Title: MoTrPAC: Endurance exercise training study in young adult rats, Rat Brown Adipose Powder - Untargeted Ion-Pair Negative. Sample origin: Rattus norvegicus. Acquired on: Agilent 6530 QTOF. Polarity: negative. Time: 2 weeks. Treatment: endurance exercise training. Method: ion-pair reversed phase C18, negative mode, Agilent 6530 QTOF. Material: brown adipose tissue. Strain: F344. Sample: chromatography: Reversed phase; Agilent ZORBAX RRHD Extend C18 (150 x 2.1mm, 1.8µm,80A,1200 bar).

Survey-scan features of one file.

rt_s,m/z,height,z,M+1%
918,1117.567,5.6e3,1,44
918,515.275,3.1e3,-,-
918,601.362,2.2e3,-,-
919,820.516,4.2e3,1,45
919,1134.657,4.1e3,1,62
919,721.327,3.9e3,1,29
919,528.474,3.8e3,1,44
919,1131.679,2.7e3,-,-
919,718.353,2.6e3,1,26
920,309.205,1.0e4,1,22
920,540.333,5.5e3,1,31
920,806.501,4.9e3,1,73
920,724.302,3.4e3,1,36
920,382.296,2.4e3,-,-
920,792.486,2.2e3,-,-
921,472.233,8.9e3,1,26
921,1045.667,7.0e3,1,67
921,950.387,6.4e3,1,59
921,381.247,3.4e3,-,-
921,353.217,2.6e3,-,-
922,1004.337,1.0e4,1,50
922,1067.186,7.5e3,1,38
922,351.221,7.2e3,-,-
922,484.365,4.2e3,1,30
922,1067.649,3.2e3,1,64
922,742.272,3.2e3,-,-
922,608.356,2.9e3,-,-
922,1026.317,2.8e3,1,44
922,1152.623,2.3e3,1,48
923,572.317,8.9e3,1,30
923,1152.163,4.3e3,1,32
923,684.297,4.3e3,-,-
923,405.222,2.6e3,-,-
923,704.297,2.3e3,-,-
923,487.341,2.2e3,-,-
924,321.211,8.1e3,-,-
924,1058.602,6.5e3,1,58
924,1143.579,3.4e3,1,77
924,541.291,3.1e3,1,48
924,1064.554,2.8e3,-,-
924,481.307,2.3e3,-,-
925,560.301,9.8e3,1,37
925,1078.668,9.3e3,1,58
925,957.595,7.0e3,1,45
925,903.183,6.7e3,1,34
925,988.159,4.3e3,1,46
925,979.577,3.6e3,1,46
925,1158.114,3.1e3,-,-
925,363.221,2.6e3,-,-
925,645.278,2.2e3,-,-
926,1104.684,5.7e3,1,68
926,1084.620,5.7e3,1,51
926,665.340,5.4e3,1,30
926,662.367,5.2e3,1,34
926,1052.336,4.5e3,1,43
926,1163.645,4.0e3,1,67
926,1189.662,3.3e3,1,65
926,1073.137,3.2e3,1,29
926,613.288,3.0e3,1,39
926,1169.596,3.0e3,1,66
927,923.246,1.1e4,1,42
927,729.385,8.8e3,1,39
927,1008.224,7.6e3,1,40
927,774.564,7.5e3,1,44
927,1093.202,5.9e3,1,30
927,435.252,4.6e3,-,-
927,748.549,4.4e3,1,59
927,633.351,4.1e3,1,45
927,395.250,3.7e3,-,-
928,507.441,8.5e3,1,26
928,996.741,4.3e3,-,-
928,420.198,3.8e3,-,-
928,1178.178,3.7e3,1,31
928,498.248,3.5e3,-,-
928,435.130,3.2e3,-,-
929,911.763,5.3e3,-,-
929,848.579,3.9e3,1,50
929,603.438,3.8e3,-,-
929,1081.718,3.0e3,-,-
929,457.399,2.3e3,-,-
929,509.148,2.2e3,-,-
930,511.305,3.3e3,-,-
930,494.214,2.3e3,-,-
931,439.274,4.8e3,1,33
931,1120.667,3.3e3,1,61
931,413.292,2.9e3,-,-
931,444.308,2.3e3,-,-
932,1194.163,7.1e3,1,36
932,1094.653,5.3e3,1,56
932,766.301,4.1e3,1,32
932,763.327,3.3e3,1,29
932,1179.631,3.1e3,1,50
932,640.347,2.4e3,-,-
933,241.218,1.0e4,1,13
933,483.301,4.4e3,-,-
933,1058.593,3.8e3,1,69
933,518.287,2.9e3,-,-
934,606.239,6.4e3,1,38
934,691.216,5.3e3,1,28
934,925.539,3.9e3,-,-
934,527.325,3.5e3,-,-
934,743.447,2.9e3,1,56
935,538.351,8.2e3,1,30
935,467.239,4.9e3,1,33
935,776.193,4.1e3,-,-
935,798.564,3.6e3,1,63
935,946.148,2.8e3,-,-
935,861.172,2.7e3,1,43
935,824.591,2.5e3,1,44
935,341.317,2.4e3,-,-
935,482.170,2.1e3,-,-
935,1031.125,2.1e3,-,-
936,623.417,1.1e4,1,33
936,470.214,6.9e3,1,24
936,485.145,6.3e3,1,25
936,737.487,5.3e3,1,57
936,782.569,3.0e3,-,-
936,796.260,2.7e3,-,-
936,504.311,2.6e3,-,-
936,711.282,2.6e3,-,-
936,714.432,2.4e3,-,-
937,609.351,5.9e3,1,33
937,466.296,5.1e3,-,-
937,358.297,3.7e3,-,-
937,464.291,3.4e3,-,-
937,558.259,3.3e3,-,-
937,467.294,2.6e3,-,-
937,606.377,2.4e3,-,-
937,708.396,2.2e3,1,43
938,609.277,1.0e4,1,33
938,631.259,6.2e3,-,-
938,716.238,5.0e3,-,-
938,801.214,3.4e3,-,-
938,594.343,3.4e3,-,-
938,520.312,2.9e3,-,-
938,886.193,2.9e3,-,-
938,650.369,2.4e3,1,39
938,699.384,2.3e3,-,-
938,971.169,2.2e3,-,-
938,377.235,2.1e3,-,-
939,605.456,6.9e3,-,-
939,656.315,5.3e3,1,34
939,826.270,5.1e3,1,38
939,475.245,2.8e3,-,-
940,788.583,6.7e3,1,49
940,911.247,4.7e3,1,34
940,632.257,4.7e3,1,32
940,547.278,4.4e3,1,28
940,741.292,4.1e3,1,34
940,996.225,3.9e3,1,39
940,717.234,3.8e3,-,-
940,802.212,3.3e3,1,28
940,1081.202,3.1e3,1,41
940,887.190,2.7e3,-,-
940,972.168,2.5e3,-,-
940,596.281,2.3e3,-,-
940,1166.178,2.3e3,1,44
941,666.432,1.1e4,1,44
941,883.677,1.0e4,1,62
941,299.259,8.7e3,1,22
941,774.565,4.0e3,1,64
941,748.437,3.7e3,1,48
941,528.217,3.6e3,-,-
941,531.191,3.6e3,-,-
941,680.297,3.4e3,1,40
941,965.681,2.9e3,-,-
941,534.166,2.6e3,-,-
941,947.864,2.3e3,1,63
941,751.411,2.3e3,-,-
942,449.188,9.9e3,1,23
942,609.528,4.0e3,-,-
942,610.529,3.0e3,-,-
942,458.170,2.6e3,-,-
942,678.393,2.2e3,-,-
943,1081.719,1.0e4,-,-
943,1166.696,7.7e3,-,-
943,316.921,5.3e3,-,-
943,1038.018,3.3e3,-,-
943,953.041,3.1e3,-,-
943,1122.996,2.6e3,-,-
943,580.117,2.1e3,-,-
944,996.742,1.1e4,1,11
944,231.943,6.2e3,-,-
944,631.471,4.9e3,-,-
944,868.063,3.2e3,1,26
945,650.265,2.5e3,-,-
945,735.243,2.5e3,1,33
945,736.057,2.1e3,-,-
945,387.287,2.1e3,-,-
945,802.597,2.1e3,1,55
946,411.252,1.0e4,1,31
946,543.342,7.4e3,1,46
946,565.288,5.5e3,-,-
946,384.312,4.1e3,1,40
946,496.230,2.6e3,-,-
946,651.079,2.5e3,-,-
946,820.220,2.3e3,-,-
946,511.159,2.2e3,-,-
947,852.611,4.8e3,1,55
947,664.382,3.7e3,1,40
